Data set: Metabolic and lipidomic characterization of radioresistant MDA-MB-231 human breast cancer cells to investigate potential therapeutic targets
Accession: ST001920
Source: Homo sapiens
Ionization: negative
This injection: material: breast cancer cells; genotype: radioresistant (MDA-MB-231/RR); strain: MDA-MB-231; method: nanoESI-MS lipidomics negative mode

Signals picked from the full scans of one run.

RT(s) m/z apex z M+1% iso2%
94 577.9 5.7e3 - - -
94 576.0 4.5e3 - - -
94 593.3 4.1e3 - - -
94 1070.5 3.0e3 - - -
94 510.7 2.8e3 - - -
94 865.5 2.8e3 - - -
95 759.5 5.8e3 - - -
95 580.2 4.9e3 - - -
95 808.8 4.8e3 - - -
95 812.5 3.2e3 - - -
95 619.1 3.1e3 - - -
95 605.2 3.0e3 - - -
95 557.2 4.8e3 - - -
95 579.1 4.3e3 - - -
95 556.5 3.8e3 - - -
95 748.9 3.7e3 - - -
95 1041.7 3.5e3 1 79 -
95 533.7 3.0e3 - - -
95 511.0 5.3e3 1 39 -
95 567.1 5.2e3 - - -
95 835.6 5.1e3 - - -
95 606.4 4.6e3 - - -
95 1065.7 4.3e3 1 72 -
95 784.2 4.2e3 - - -
95 887.0 3.8e3 - - -
95 593.0 3.4e3 - - -
95 540.1 3.4e3 - - -
95 864.6 3.3e3 - - -
95 838.4 3.2e3 - - -
95 773.6 3.0e3 - - -
95 816.3 2.8e3 - - -
95 606.6 5.4e3 - - -
95 719.6 5.0e3 1 55 -
95 633.8 3.1e3 - - -
95 834.6 4.1e3 - - -
95 551.1 3.5e3 - - -
95 742.6 3.1e3 - - -
95 845.5 2.9e3 - - -
95 623.1 2.8e3 - - -
95 758.5 4.6e3 - - -
95 775.7 4.1e3 - - -
95 598.3 3.8e3 - - -
95 1065.4 3.4e3 - - -
95 812.6 2.8e3 - - -
95 748.6 6.8e3 - - -
95 568.2 6.5e3 - - -
95 508.8 4.4e3 - - -
96 1042.5 3.7e3 - - -
96 883.7 3.6e3 - - -
96 612.2 6.2e3 - - -
96 631.2 4.5e3 - - -
96 601.0 3.2e3 - - -
96 1038.7 2.9e3 - - -
96 591.7 2.9e3 - - -
96 764.4 2.8e3 - - -
96 592.2 6.1e3 - - -
96 590.2 6.0e3 - - -
96 556.8 5.8e3 - - -
96 607.3 5.4e3 - - -
96 592.5 4.6e3 - - -
96 784.9 4.1e3 - - -
96 642.1 3.5e3 - - -
96 600.4 3.4e3 - - -
96 601.3 2.8e3 - - -
96 613.3 5.8e3 - - -
96 587.9 5.8e3 - - -
96 582.1 5.6e3 - - -
96 746.7 3.1e3 - - -
96 751.5 3.1e3 - - -
96 590.1 6.5e3 - - -
96 509.2 5.3e3 - - -
96 1040.4 3.7e3 - - -
96 560.7 6.1e3 - - -
96 632.1 4.5e3 - - -
96 557.0 4.0e3 - - -
96 551.1 3.8e3 - - -
96 774.5 3.5e3 - - -
96 1087.8 3.0e3 1 79 -
96 836.2 3.0e3 - - -
96 808.5 5.0e3 - - -
96 550.2 4.9e3 - - -
96 540.1 3.6e3 - - -
96 624.2 2.9e3 - - -
96 1069.7 2.8e3 - - -
97 831.5 3.5e3 - - -
97 764.6 3.4e3 - - -
97 865.5 3.2e3 - - -
97 791.5 3.1e3 - - -
97 837.4 2.8e3 - - -
97 539.0 6.2e3 - - -
97 748.5 5.5e3 1 69 -
97 761.9 3.9e3 - - -
97 861.7 3.5e3 - - -
97 773.7 3.0e3 - - -
97 716.6 2.9e3 - - -
97 620.0 2.8e3 - - -
97 592.1 6.6e3 - - -
97 612.9 4.9e3 - - -
97 580.4 4.8e3 - - -
97 632.4 4.3e3 - - -
97 600.1 4.0e3 - - -
97 722.6 3.5e3 - - -
97 1057.2 2.9e3 1 79 -
97 648.4 2.8e3 1 55 -
97 830.8 2.7e3 - - -
97 785.3 6.6e3 - - -
97 587.5 6.3e3 - - -
97 576.1 5.4e3 - - -
97 614.3 5.2e3 - - -
97 835.3 3.5e3 - - -
97 577.5 3.2e3 - - -
97 811.5 2.7e3 - - -
97 718.6 6.2e3 - - -
97 537.7 4.0e3 - - -
97 816.4 3.8e3 - - -
97 558.1 3.7e3 - - -
97 745.5 2.9e3 - - -
97 873.5 2.8e3 - - -
97 1041.0 2.8e3 - - -
97 588.1 5.0e3 - - -
97 511.2 4.7e3 - - -
97 552.1 4.1e3 - - -
97 597.0 3.9e3 - - -
97 593.3 3.8e3 - - -
97 569.2 3.2e3 - - -
97 832.7 2.9e3 - - -
97 862.7 2.8e3 - - -
97 561.1 6.7e3 - - -
97 610.3 6.6e3 - - -
97 616.2 6.4e3 - - -
97 615.5 5.1e3 - - -
97 589.0 4.1e3 - - -
97 626.2 3.9e3 - - -
97 549.3 2.9e3 - - -
97 887.3 2.8e3 - - -
97 611.0 6.7e3 - - -
97 539.0 6.2e3 - - -
97 567.0 5.4e3 - - -
97 776.5 3.8e3 - - -
97 1066.4 3.8e3 - - -
97 539.5 3.7e3 - - -
97 648.1 3.2e3 - - -
97 889.6 2.8e3 - - -
97 722.3 2.8e3 - - -
97 693.5 2.7e3 - - -
98 809.7 5.1e3 - - -
98 509.1 5.0e3 - - -
98 863.7 4.7e3 1 73 -
98 775.5 4.3e3 - - -
98 510.7 3.4e3 - - -
98 792.4 3.4e3 - - -
98 624.2 2.9e3 - - -
98 1087.5 2.8e3 - - -
98 627.2 2.8e3 - - -
98 887.6 6.6e3 - - -
98 582.8 6.6e3 - - -
98 1064.9 4.2e3 - - -
98 806.5 4.2e3 - - -
98 863.4 4.1e3 1 84 -
98 618.0 3.6e3 - - -
98 640.1 3.3e3 - - -
98 817.8 2.9e3 - - -
98 792.4 2.7e3 - - -
98 594.9 5.5e3 - - -
98 886.8 5.1e3 - - -
98 598.1 3.6e3 - - -
98 819.6 3.5e3 - - -
98 618.2 3.4e3 - - -
98 832.4 3.4e3 - - -
98 569.4 3.1e3 - - -
98 1063.6 3.3e3 - - -
98 889.8 2.8e3 - - -
98 721.5 3.7e3 - - -
98 1067.7 3.6e3 - - -
98 641.2 2.9e3 - - -
98 783.3 2.8e3 - - -
98 580.1 5.2e3 - - -
98 550.1 4.8e3 - - -
98 576.4 3.4e3 - - -
98 510.1 2.9e3 - - -
98 844.4 2.8e3 - - -
98 614.0 5.5e3 - - -
98 639.2 3.4e3 - - -
98 593.0 3.1e3 - - -
98 810.8 3.0e3 - - -
98 1014.3 3.0e3 - - -
98 568.1 6.7e3 - - -
98 818.4 6.0e3 1 68 -
98 1069.1 5.4e3 1 38 -
98 560.1 4.9e3 - - -
98 804.5 3.2e3 - - -
99 616.0 6.2e3 - - -
99 538.5 4.9e3 - - -
99 819.2 4.0e3 1 69 -
99 775.4 3.9e3 - - -
99 628.1 2.8e3 - - -
99 759.4 6.3e3 - - -
99 607.9 5.3e3 - - -
99 758.2 5.3e3 - - -
99 587.6 4.5e3 - - -
